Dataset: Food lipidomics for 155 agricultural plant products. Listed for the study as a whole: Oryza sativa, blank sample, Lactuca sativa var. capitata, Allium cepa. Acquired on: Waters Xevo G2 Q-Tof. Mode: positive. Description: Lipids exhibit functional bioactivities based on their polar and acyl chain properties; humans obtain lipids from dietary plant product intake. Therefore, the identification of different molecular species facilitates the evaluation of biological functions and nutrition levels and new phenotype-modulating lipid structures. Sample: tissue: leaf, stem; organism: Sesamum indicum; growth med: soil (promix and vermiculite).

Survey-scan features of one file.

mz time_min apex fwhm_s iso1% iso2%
882.7626 8.90 3.5e2 3 44 -
895.5272 8.90 2.9e2 3 - -
391.2854 8.90 1.3e3 8 - -
395.3643 8.90 6.3e2 4 - -
706.6309 8.90 6.2e2 2 - -
838.7549 8.90 4.8e2 2 - -
209.0836 8.90 4.4e2 1 - -
1217.3796 8.90 3.9e2 3 - -
1065.8943 8.90 3.9e2 1 - -
167.0374 8.90 3.7e2 4 - -
920.8479 8.90 2.9e2 4 - -
1063.9094 8.90 9.9e2 2 - -
690.6192 8.90 8.7e2 6 - -
1138.9671 8.90 5.5e2 2 58 -
873.5773 8.90 5.2e2 3 - -
992.8791 8.90 4.2e2 4 - -
1092.9170 8.90 3.9e2 3 - -
1000.8648 8.90 3.0e2 5 - -
918.8448 8.91 1.3e3 4 - -
898.0462 8.91 4.3e2 4 - -
384.3784 8.91 3.8e2 3 - -
429.3749 8.91 3.6e2 5 - -
427.3683 8.91 3.5e2 4 - -
690.5015 8.91 3.5e2 5 - -
147.9317 8.91 1.1e3 1 - -
790.7422 8.91 9.7e2 3 - -
1066.9281 8.91 7.0e2 6 - -
837.7284 8.91 5.7e2 4 - -
954.8448 8.91 5.0e2 7 - -
395.3703 8.91 4.7e2 2 - -
917.8296 8.92 1.3e3 4 - -
151.1250 8.92 4.7e2 5 - -
993.8354 8.92 3.3e2 2 - -
838.8088 8.92 3.0e2 2 - -
634.6460 8.92 1.5e3 3 30 -
111.0894 8.92 7.1e2 3 - -
943.8270 8.92 6.9e2 2 - -
836.7290 8.92 6.0e2 4 - -
125.1093 8.92 5.1e2 2 - -
1006.8916 8.92 3.8e2 4 - -
1111.7637 8.92 3.5e2 2 - -
1001.9014 8.92 3.4e2 2 - -
183.1518 8.93 4.2e2 6 - -
128.1122 8.93 3.2e2 1 - -
893.5323 8.93 6.3e2 1 - -
930.8266 8.93 5.3e2 2 62 71
905.8331 8.93 5.1e2 4 - -
410.3968 8.93 4.8e2 2 - -
865.8093 8.93 4.0e2 2 - -
383.3657 8.93 3.8e2 2 - -
536.4255 8.94 7.6e2 3 - -
190.9567 8.94 6.3e2 4 - -
850.7704 8.94 6.1e2 4 - -
919.8085 8.94 4.8e2 3 - -
170.1329 8.94 8.2e2 2 - -
171.1506 8.94 5.2e2 2 - -
881.7532 8.94 3.9e2 3 - -
1005.8848 8.94 3.3e2 2 - -
879.8074 8.94 5.9e2 3 - -
873.5864 8.94 4.2e2 2 - -
1000.8860 8.94 3.6e2 2 - -
536.4515 8.94 3.6e2 3 - -
946.8513 8.95 6.0e2 2 - -
1569.4756 8.95 4.2e2 2 - -
1567.4709 8.95 3.6e2 2 - -
111.0932 8.95 9.2e2 3 - -
887.5743 8.95 7.5e2 5 - -
427.3779 8.95 4.0e2 3 - -
147.9333 8.96 8.8e2 5 - -
850.7810 8.96 7.8e2 2 - -
170.1301 8.96 7.7e2 2 - -
691.6171 8.96 4.2e2 1 - -
1165.2031 8.96 5.5e2 2 60 -
919.8256 8.96 5.0e2 2 - -
147.9378 8.96 4.4e2 2 - -
1166.6935 8.96 3.6e2 4 - -
943.8415 8.97 1.1e3 4 - -
944.8713 8.97 8.1e2 4 - -
887.5813 8.97 7.0e2 2 - -
873.5553 8.97 4.6e2 3 - -
930.8480 8.97 4.2e2 3 - -
279.1604 8.97 3.3e2 1 - -
1164.6852 8.97 3.1e2 2 - -
952.8495 8.97 1.2e3 2 - -
838.7638 8.97 8.8e2 4 - -
994.8626 8.97 6.2e2 2 - -
892.5123 8.97 3.9e2 3 - -
758.5651 8.98 5.9e2 5 - -
907.7494 8.98 4.0e2 2 - -
167.0355 8.98 3.1e2 4 - -
886.5677 8.98 9.9e2 3 125 -
429.3757 8.98 8.1e2 5 - -
190.9545 8.98 5.5e2 3 - -
944.8128 8.98 3.8e2 3 - -
893.5284 8.98 9.5e2 2 66 -
895.5432 8.98 7.8e2 2 - -
537.4406 8.98 4.0e2 3 - -
873.5814 8.98 3.7e2 2 - -
930.8324 8.99 5.7e2 2 - -
905.8292 8.99 5.4e2 2 - -
706.6361 8.99 5.3e2 4 - -
758.5477 8.99 5.3e2 2 - -
993.8563 8.99 4.0e2 3 - -
931.8693 8.99 3.4e2 2 - -
111.0951 8.99 5.9e2 4 - -
1567.4809 8.99 5.7e2 3 - -
907.7720 8.99 5.2e2 4 - -
128.1087 8.99 4.8e2 5 - -
114.0937 8.99 4.7e2 3 - -
940.8297 8.99 4.7e2 3 - -
895.5591 8.99 4.3e2 2 - -
183.1566 8.99 3.7e2 4 - -
953.8314 9.00 1.3e3 6 39 -
917.8321 9.00 4.9e2 2 - -
994.8783 9.00 4.6e2 1 - -
1569.4868 9.00 4.3e2 1 - -
916.8386 9.00 3.0e2 3 - -
1567.4523 9.00 8.3e2 8 - -
129.1041 9.00 5.1e2 6 - -
756.5476 9.00 4.7e2 5 - -
546.5151 9.00 4.0e2 1 - -
929.8459 9.00 3.8e2 2 - -
865.7942 9.01 4.4e2 3 - -
878.7887 9.01 3.5e2 3 - -
1172.9790 9.01 3.4e2 5 - -
545.4978 9.01 7.2e2 2 - -
953.8414 9.02 1.3e3 3 - -
398.3892 9.02 7.7e2 2 - -
905.8145 9.02 6.1e2 2 - -
734.6632 9.02 5.1e2 8 - -
838.7841 9.02 9.4e2 5 59 -
536.4347 9.02 7.5e2 6 - -
782.5691 9.02 4.6e2 1 - -
734.6760 9.02 4.3e2 3 - -
1165.2044 9.03 4.5e2 3 - -
429.3654 9.03 6.4e2 4 - -
891.5095 9.03 4.3e2 2 - -
706.6479 9.04 1.3e3 9 50 -
167.0363 9.04 3.2e2 5 - -
832.7724 9.04 3.1e2 2 - -
546.5091 9.05 5.6e2 4 - -
358.3725 9.05 3.6e2 4 - -
171.1507 9.05 3.2e2 5 - -
981.8527 9.05 3.0e2 4 - -
171.1451 9.05 6.4e2 1 - -
358.3622 9.05 4.0e2 4 - -
1112.7684 9.06 5.6e2 2 - -
982.8799 9.06 4.7e2 3 - -
155.1192 9.06 4.7e2 5 - -
301.2185 9.06 3.7e2 2 - -
970.8748 9.07 3.4e2 3 - -
139.1272 9.07 2.9e2 5 - -
1051.9245 9.07 6.9e2 4 - -
1027.8363 9.07 3.8e2 3 - -
410.3954 9.08 6.1e2 4 23 -
1078.9150 9.08 5.5e2 3 - -
1093.9414 9.08 5.3e2 2 - -
183.1489 9.08 5.0e2 9 - -
1048.9032 9.08 4.0e2 7 - -
1102.9282 9.08 3.1e2 2 - -
748.6865 9.08 3.0e2 3 - -
707.6404 9.09 9.9e2 3 - -
1066.9190 9.09 3.7e2 5 - -
708.6553 9.09 3.3e2 2 - -
1036.8924 9.09 3.3e2 3 104 -
943.8141 9.09 5.4e2 3 - -
864.7933 9.09 5.0e2 4 - -
989.8447 9.09 4.9e2 4 - -
139.1231 9.09 3.5e2 6 - -
1111.7501 9.09 3.3e2 4 - -
738.7082 9.10 3.5e2 2 - -
904.8079 9.11 7.8e2 2 - -
692.6102 9.11 6.9e2 2 - -
149.9275 9.11 6.8e2 2 - -
931.8531 9.11 5.2e2 2 - -
714.6744 9.11 3.6e2 2 58 -
990.8738 9.11 3.6e2 3 - -
891.7774 9.11 5.8e2 2 - -
427.3854 9.11 4.4e2 5 - -
971.8382 9.11 3.4e2 4 - -
1065.9200 9.12 9.0e2 2 - -
1025.8812 9.12 7.8e2 3 34 -
190.9601 9.12 6.1e2 12 - -
188.9605 9.12 6.0e2 6 - -
535.4231 9.12 5.5e2 4 - -
139.1264 9.12 4.1e2 2 - -
1567.5023 9.12 3.8e2 2 - -
147.9333 9.12 1.0e3 14 - -
111.0930 9.12 6.8e2 6 - -
941.8417 9.12 5.3e2 2 - -
940.8309 9.12 4.6e2 2 - -
1569.4426 9.12 4.0e2 8 24 -
660.6702 9.12 3.8e2 4 - -
749.6846 9.12 3.5e2 2 - -
392.2821 9.12 3.0e2 3 - -
854.8026 9.12 3.0e2 2 - -
535.4323 9.12 4.5e2 7 - -
1063.9266 9.13 1.2e3 2 - -
870.8271 9.13 7.7e2 2 - -
930.8158 9.13 7.5e2 2 - -
